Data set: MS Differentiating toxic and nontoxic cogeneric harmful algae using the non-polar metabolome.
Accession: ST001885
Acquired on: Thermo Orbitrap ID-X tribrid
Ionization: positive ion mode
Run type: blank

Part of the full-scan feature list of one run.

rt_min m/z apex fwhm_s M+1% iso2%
0.45 290.269 6.9e4 38 - -
0.51 800.604 5.1e4 3 57 -
0.62 167.013 8.4e4 10 7 -
0.71 699.840 5.0e5 7 - -
0.71 644.907 4.8e5 3 - -
0.71 656.015 4.4e5 4 - -
0.71 779.288 4.2e5 2 - -
0.71 726.457 3.7e5 2 - -
0.71 752.872 3.6e5 4 - -
0.71 936.080 3.5e5 2 167 -
0.71 655.814 3.4e5 6 - -
0.71 743.866 2.8e5 3 - -
0.71 1035.390 2.5e5 2 - -
0.71 761.878 2.4e5 2 - -
0.71 850.512 2.3e5 4 - -
0.71 779.489 2.1e5 3 - -
0.71 770.282 2.0e5 2 - -
0.71 681.763 1.6e5 2 - -
0.71 734.860 1.5e5 5 - -
0.71 1013.878 1.3e5 3 - -
0.72 881.298 5.3e5 3 72 -
0.72 870.291 5.2e5 4 132 -
0.72 859.035 5.2e5 3 111 -
0.72 815.259 4.9e5 3 - -
0.72 991.614 4.8e5 4 54 -
0.72 761.477 4.8e5 3 - -
0.72 837.272 4.4e5 4 - -
0.72 892.054 4.3e5 3 152 -
0.72 881.048 4.3e5 4 169 -
0.72 691.235 4.2e5 3 - -
0.72 947.086 4.1e5 2 112 -
0.72 761.677 4.0e5 2 - -
0.72 726.256 3.9e5 2 - -
0.72 925.826 3.9e5 5 - -
0.72 664.619 3.8e5 5 - -
0.72 659.750 3.8e5 3 - -
0.72 969.350 3.6e5 2 - -
0.72 980.357 3.5e5 3 115 -
0.72 735.262 3.5e5 2 - -
0.72 1228.423 3.4e5 3 - -
0.72 959.096 3.4e5 2 - -
0.72 700.041 3.4e5 3 - -
0.72 1242.095 3.3e5 2 246 -
0.72 708.645 3.3e5 3 - -
0.72 1154.043 3.2e5 4 256 -
0.72 630.399 3.1e5 5 - -
0.72 647.009 3.1e5 3 - -
0.72 1002.621 3.1e5 3 - -
0.72 753.073 3.1e5 3 - -
0.72 1212.744 3.0e5 3 209 -
0.72 691.035 3.0e5 3 - -
0.72 673.425 3.0e5 2 - -
0.72 771.233 3.0e5 4 - -
0.72 664.820 3.0e5 3 - -
0.72 593.543 3.0e5 3 - -
0.72 1198.069 2.9e5 3 186 -
0.72 981.110 2.9e5 3 - -
0.72 708.846 2.9e5 2 - -
0.72 717.451 2.9e5 2 - -
0.72 779.088 2.8e5 2 - -
0.72 1330.817 2.8e5 3 - -
0.72 991.363 2.7e5 2 - -
0.72 726.055 2.7e5 3 - -
0.72 925.074 2.7e5 3 - -
0.72 969.099 2.6e5 3 149 -
0.72 1271.780 2.5e5 6 223 -
0.72 1002.370 2.5e5 3 - -
0.72 667.087 2.5e5 2 - -
0.72 691.436 2.5e5 2 - -
0.72 708.445 2.3e5 3 - -
0.72 717.652 2.3e5 3 - -
0.72 620.393 2.2e5 2 - -
0.72 646.808 2.2e5 4 - -
0.72 1345.492 2.1e5 2 - -
0.72 1057.905 2.1e5 2 - -
0.72 735.462 2.1e5 3 - -
0.72 1036.142 2.0e5 3 187 -
0.72 681.930 1.6e5 2 - -
0.73 903.060 5.2e5 2 109 -
0.73 261.031 5.2e5 2 - -
0.73 815.510 5.1e5 4 - -
0.73 1124.692 5.0e5 2 115 -
0.73 1051.315 4.9e5 3 99 -
0.73 826.266 4.9e5 4 - -
0.73 1139.702 4.8e5 4 171 -
0.73 620.593 4.7e5 3 - -
0.73 744.067 4.7e5 3 - -
0.73 337.969 4.6e5 3 - -
0.73 992.948 4.5e5 3 89 -
0.73 804.253 4.1e5 3 - -
0.73 1257.105 4.1e5 3 129 -
0.73 826.517 3.9e5 4 53 -
0.73 1110.017 3.9e5 4 182 -
0.73 771.484 3.7e5 2 - -
0.73 848.027 3.6e5 5 78 -
0.73 837.021 3.1e5 3 - -
0.73 749.220 3.1e5 2 - -
0.73 682.230 3.1e5 4 - -
0.73 914.820 3.1e5 3 - -
0.73 793.497 3.1e5 4 - -
0.73 804.001 3.0e5 5 - -
0.73 919.572 3.0e5 4 - -
0.73 743.666 2.9e5 3 - -
0.73 682.430 2.9e5 5 - -
0.73 1286.456 2.9e5 3 185 -
0.73 615.389 2.7e5 4 100 -
0.73 977.938 2.7e5 3 177 -
0.73 1021.964 2.5e5 4 206 -
0.73 303.078 2.4e5 2 - -
0.73 638.404 2.3e5 3 - -
0.73 630.232 2.1e5 4 117 -
0.73 933.912 1.9e5 3 - -
0.73 796.898 1.8e5 3 - -
0.73 623.228 1.7e5 4 - -
0.73 1003.123 1.6e5 2 - -
0.73 213.960 5.3e5 2 - -
0.73 1169.722 5.2e5 4 - -
0.73 1139.368 5.0e5 4 101 -
0.73 233.968 4.8e5 2 - -
0.73 793.246 4.7e5 3 - -
0.73 621.393 4.5e5 5 - -
0.73 1081.669 4.5e5 3 - -
0.73 243.020 4.5e5 3 - -
0.73 1036.974 4.1e5 3 - -
0.73 1095.341 4.0e5 3 128 -
0.73 643.908 3.9e5 4 - -
0.73 1037.309 3.7e5 3 - -
0.73 250.950 3.3e5 2 - -
0.73 759.976 3.3e5 5 100 -
0.73 1007.289 3.2e5 3 135 -
0.73 357.000 3.1e5 3 - -
0.73 717.852 3.0e5 4 - -
0.73 169.046 2.9e5 3 - -
0.73 655.613 2.9e5 4 - -
0.73 948.922 2.8e5 3 - -
0.73 746.464 2.6e5 6 - -
0.73 904.896 2.5e5 4 - -
0.73 161.102 2.4e5 2 - -
0.73 593.376 2.3e5 6 - -
0.73 1634.496 2.2e5 2 104 -
0.73 682.631 2.2e5 4 - -
0.73 1568.457 1.9e5 3 - -
0.73 781.988 1.9e5 4 126 -
0.73 638.003 1.8e5 4 - -
0.74 190.056 3.7e5 3 - -
0.74 1067.328 3.2e5 3 - -
0.74 518.664 2.8e5 3 - -
0.74 782.239 2.7e5 5 92 -
0.74 797.498 2.7e5 6 - -
0.74 768.477 2.5e5 4 101 -
0.74 701.393 2.5e5 2 - -
0.74 995.615 2.5e5 4 - -
0.74 1037.643 2.4e5 6 - -
0.74 488.978 2.4e5 5 - -
0.74 474.303 2.1e5 3 - -
0.74 863.537 1.9e5 4 - -
0.74 716.435 1.7e5 3 - -
0.74 974.104 1.7e5 3 - -
0.75 289.980 4.6e5 3 - -
0.75 599.380 4.4e5 5 62 -
0.75 317.043 3.6e5 3 - -
0.75 665.419 3.2e5 6 - -
0.75 1080.666 3.0e5 4 - -
0.75 775.485 2.9e5 5 - -
0.75 870.041 2.3e5 4 - -
0.75 815.008 1.8e5 6 - -
0.76 198.005 5.1e5 2 - -
0.76 613.341 4.9e5 3 - -
0.76 724.451 4.6e5 4 67 -
0.76 687.432 4.0e5 4 68 -
0.76 324.973 3.7e5 2 - -
0.76 504.320 3.6e5 4 - -
0.76 380.994 3.5e5 3 - -
0.76 657.367 3.3e5 2 - -
0.76 819.511 3.2e5 3 70 -
0.76 212.071 3.1e5 2 - -
0.76 165.059 3.1e5 4 - -
0.76 185.096 2.9e5 3 - -
0.76 709.446 2.8e5 7 105 -
0.76 753.472 2.7e5 3 146 -
0.76 503.654 2.5e5 6 - -
0.76 841.524 2.4e5 4 128 -
0.76 370.735 2.3e5 3 - -
0.76 1004.621 2.1e5 4 - -
0.76 951.590 2.1e5 4 - -
0.76 1048.647 1.9e5 3 - -
0.76 585.288 1.5e5 2 - -
0.77 916.569 5.2e5 4 52 -
0.77 419.053 5.1e5 2 - -
0.77 643.406 4.2e5 3 - -
0.77 526.333 3.8e5 4 54 -
0.77 681.428 3.1e5 4 - -
0.77 321.131 3.0e5 2 - -
0.77 648.380 3.0e5 4 - -
0.77 214.092 2.8e5 6 - -
0.77 692.407 2.8e5 3 - -
0.77 731.458 2.8e5 5 80 -
0.77 746.965 2.7e5 5 - -
0.77 907.563 2.6e5 4 - -
0.77 497.236 2.3e5 3 - -
0.77 392.749 2.0e5 4 - -
0.77 906.683 1.9e5 4 - -
0.78 474.291 4.9e5 3 - -
0.78 365.157 4.9e5 3 - -
0.78 173.449 3.9e5 8 - -
0.78 960.595 3.8e5 5 49 -
0.78 694.422 3.6e5 6 - -
0.78 236.079 3.0e5 3 - -
0.78 409.183 3.0e5 3 - -
0.78 457.014 2.7e5 2 - -
0.78 738.448 2.6e5 4 - -
0.78 560.328 2.6e5 4 - -
0.78 208.110 2.4e5 3 - -
0.78 208.154 2.1e5 2 - -
0.78 503.306 2.0e5 4 - -
0.78 604.354 2.0e5 3 - -
0.78 780.459 2.0e5 3 - -
0.78 782.474 1.9e5 2 - -
0.78 472.275 1.9e5 2 - -
0.78 155.154 1.7e5 3 - -
0.78 212.118 1.7e5 2 - -
0.78 579.026 1.4e5 4 - -
0.78 357.236 1.4e5 3 - -
0.78 1851.457 1.1e5 3 - -
0.79 284.207 5.3e5 3 - -
0.79 548.364 4.7e5 3 - -
0.79 650.396 4.5e5 3 - -
0.79 402.270 4.3e5 2 - -
0.79 358.244 4.0e5 2 - -
0.79 173.448 3.9e5 7 - -
0.79 446.296 3.7e5 3 - -
0.79 342.212 3.7e5 3 - -
0.79 701.494 3.6e5 4 - -
0.79 386.239 3.5e5 3 - -
0.79 518.317 3.5e5 4 - -
0.79 475.325 3.2e5 3 - -
0.79 592.390 3.0e5 3 - -
0.79 200.145 3.0e5 3 - -
0.79 566.427 2.8e5 4 - -
0.79 444.280 2.4e5 3 - -
0.79 341.263 2.0e5 2 - -
0.79 183.186 1.7e5 2 - -
0.79 240.181 1.3e5 2 - -
0.79 399.005 9.4e4 2 - -
0.80 905.680 4.8e5 4 - -
0.80 326.217 4.6e5 3 - -
0.80 430.265 4.0e5 3 - -
0.80 470.370 3.4e5 2 - -
0.80 356.228 3.4e5 3 - -
0.80 173.042 2.8e5 3 - -
0.80 370.244 2.8e5 3 - -
0.80 400.254 2.7e5 3 - -
0.80 312.202 2.4e5 3 - -
0.80 540.448 1.8e5 3 - -
0.80 622.401 1.7e5 2 - -
0.81 209.165 4.3e5 3 - -
0.81 314.280 4.2e5 3 - -
0.81 724.570 3.6e5 3 47 -
0.81 253.063 1.5e5 6 - -
0.81 157.058 1.4e5 4 - -
0.81 822.506 1.2e5 3 - -
0.81 441.344 1.2e5 4 - -
0.81 514.322 9.8e4 4 - -
0.82 602.375 2.3e5 3 - -
0.82 209.201 2.1e5 4 - -
0.82 328.296 1.6e5 3 - -
0.82 690.427 1.4e5 3 - -
0.82 252.134 1.3e5 2 - -
0.82 239.225 1.3e5 3 - -
0.82 234.149 1.3e5 2 - -
0.82 310.195 1.2e5 2 - -
0.82 316.175 1.2e5 3 - -
0.82 818.475 1.1e5 2 - -
0.82 193.143 9.9e4 3 - -
0.82 332.207 9.6e4 4 - -
0.82 288.181 9.5e4 4 - -
0.82 734.453 8.9e4 3 - -
0.82 210.038 8.9e4 9 - -
0.82 386.217 7.9e4 6 - -
0.82 430.301 7.8e4 2 - -
0.82 576.395 6.6e4 4 - -
0.83 170.066 5.2e5 8 - -
0.83 194.118 2.3e5 21 - -
0.83 470.296 1.1e5 4 - -
0.83 172.064 1.0e5 5 - -
0.83 300.181 9.8e4 4 - -
0.83 283.154 9.8e4 5 - -
0.83 374.218 9.5e4 4 - -
0.83 312.181 7.1e4 4 - -
0.83 269.138 6.8e4 3 - -
0.83 265.228 6.5e4 2 - -
0.83 340.233 5.5e4 4 - -
0.83 762.485 5.4e4 3 - -
0.83 372.202 5.2e4 4 - -
0.84 360.238 1.8e5 5 - -
0.84 302.196 1.2e5 4 - -
0.84 318.191 1.1e5 5 - -
0.84 400.290 9.3e4 4 - -
0.84 454.301 7.5e4 4 - -
0.84 488.343 7.3e4 3 - -
0.84 353.254 7.3e4 4 - -
0.84 294.227 5.7e4 3 - -
0.84 249.149 5.4e4 7 - -
0.84 372.238 1.8e5 6 - -
0.84 358.222 1.7e5 5 - -
0.84 198.149 1.5e5 3 - -
0.84 388.233 1.4e5 6 - -
0.84 215.175 1.3e5 3 - -
0.84 316.212 1.2e5 4 - -
0.84 329.161 1.1e5 4 - -
0.84 418.280 1.0e5 7 - -
0.84 360.202 8.9e4 4 - -
0.84 356.264 7.5e4 3 - -
0.84 486.270 6.1e4 7 - -
0.84 367.211 5.7e4 8 - -
0.84 287.052 5.5e4 2 - -
0.85 404.193 2.1e5 4 - -
0.85 273.167 2.1e5 3 - -
0.85 344.207 1.9e5 4 - -
0.85 346.222 1.9e5 5 - -
0.85 261.085 1.9e5 3 - -
0.85 416.264 1.8e5 6 32 -
0.85 330.227 1.7e5 6 - -
0.85 296.243 1.6e5 3 - -
0.85 169.011 1.5e5 8 - -
0.85 400.269 1.5e5 10 - -
0.85 356.243 1.5e5 7 - -
0.85 312.192 1.2e5 3 - -
0.85 404.264 1.2e5 6 - -
0.85 464.171 1.2e5 3 - -
0.85 322.176 1.1e5 3 - -
0.85 370.222 1.1e5 4 - -
0.85 325.249 9.7e4 3 - -
0.85 418.244 9.0e4 5 - -
0.85 542.354 8.5e4 4 - -
0.85 409.281 7.3e4 3 - -
0.85 203.121 6.7e4 2 - -
0.85 462.306 6.4e4 7 - -
0.85 630.406 6.3e4 4 - -
0.85 502.359 5.1e4 3 - -
0.85 415.288 5.0e4 10 - -
0.85 410.254 5.0e4 12 - -
0.86 339.120 5.0e5 3 - -
0.86 386.254 2.1e5 9 - -
0.86 374.254 1.6e5 8 - -
0.86 370.259 1.3e5 13 - -
0.86 286.198 1.1e5 3 - -
0.86 386.290 1.0e5 7 - -
0.86 384.238 9.9e4 7 - -
0.86 502.301 9.5e4 5 - -
0.86 674.432 8.8e4 5 - -
0.86 171.067 8.6e4 7 - -
0.86 324.238 8.5e4 4 - -
0.86 458.332 8.1e4 2 - -
0.86 384.274 7.9e4 11 - -
0.86 356.207 7.9e4 6 - -
0.86 470.275 7.1e4 9 - -
0.86 362.305 7.0e4 10 - -
0.86 388.164 5.6e4 2 - -
0.86 181.097 5.6e4 3 - -
0.86 323.185 5.5e4 5 - -
0.86 352.269 5.3e4 4 - -
0.86 311.185 5.2e4 7 - -
0.86 293.175 5.1e4 7 - -
0.86 341.115 4.9e4 3 - -
0.87 354.285 3.1e5 3 20 20
0.87 331.209 2.0e5 3 - -
0.87 460.255 1.5e5 4 - -
0.87 267.159 1.2e5 5 - -
0.87 344.243 1.2e5 5 - -
0.87 400.233 1.2e5 6 - -
0.87 372.274 1.1e5 13 - -
0.87 409.148 1.1e5 3 - -
0.87 458.275 1.1e5 7 - -
0.87 444.259 1.1e5 7 - -
0.87 346.259 1.0e5 6 - -
0.87 414.249 9.9e4 6 - -
0.87 398.254 9.2e4 8 - -
0.87 456.343 8.2e4 4 - -
0.87 718.458 5.2e4 5 - -
0.87 500.285 5.2e4 7 - -
0.88 381.286 5.2e5 3 21 -
0.88 552.257 4.7e5 4 28 -
0.88 535.230 2.7e5 4 - -
0.88 390.337 1.5e5 13 - -
0.88 384.304 1.4e5 4 - -
0.88 458.311 1.3e5 10 - -
0.88 460.290 1.2e5 8 - -
0.88 314.233 7.9e4 6 - -
0.88 325.223 6.9e4 5 - -
0.88 426.249 6.0e4 7 - -
0.88 330.181 5.9e4 3 - -
0.89 580.288 3.8e5 4 34 -
0.89 244.191 3.3e5 3 - -
0.89 622.335 1.6e5 4 35 -
0.89 700.320 1.5e5 6 - -
0.89 299.233 1.2e5 4 - -
0.89 432.296 1.1e5 9 - -
0.89 426.285 1.1e5 11 28 -
0.89 285.123 1.1e5 4 - -
